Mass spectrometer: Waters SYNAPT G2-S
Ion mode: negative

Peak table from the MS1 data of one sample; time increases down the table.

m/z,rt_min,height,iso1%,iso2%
181.059,7.03,2.1e2,-,-
468.198,7.03,2.0e2,-,-
336.222,7.03,2.0e2,-,-
253.084,7.03,1.9e2,-,-
655.396,7.03,1.6e2,-,-
223.011,7.03,1.6e2,-,-
219.107,7.08,2.3e2,-,-
282.251,7.08,2.2e2,-,-
251.097,7.08,2.0e2,-,-
229.148,7.08,1.9e2,-,-
260.110,7.08,1.8e2,-,-
285.241,7.08,1.8e2,-,-
395.162,7.08,1.8e2,-,-
383.130,7.08,1.6e2,-,-
199.856,7.08,1.6e2,-,-
297.167,7.08,1.6e2,-,-
245.088,7.13,3.3e2,-,-
1017.570,7.13,2.6e2,57,-
397.149,7.13,2.4e2,-,-
1065.570,7.13,2.4e2,-,-
263.133,7.13,1.4e2,-,-
242.085,7.18,3.4e2,-,-
395.235,7.18,2.6e2,-,-
215.170,7.18,1.8e2,-,-
367.204,7.18,1.6e2,-,-
294.133,7.18,1.4e2,-,-
250.147,7.23,2.6e2,-,-
118.977,7.23,2.6e2,-,-
202.036,7.23,2.2e2,-,-
471.311,7.23,1.9e2,-,-
569.337,7.23,1.8e2,-,-
612.358,7.23,1.7e2,-,-
725.456,7.23,1.4e2,-,-
469.137,7.23,1.4e2,-,-
257.044,7.31,3.0e2,-,-
554.228,7.31,3.0e2,-,-
473.264,7.31,3.0e2,-,-
443.283,7.31,2.5e2,-,-
197.998,7.31,2.4e2,-,-
297.020,7.31,2.4e2,-,-
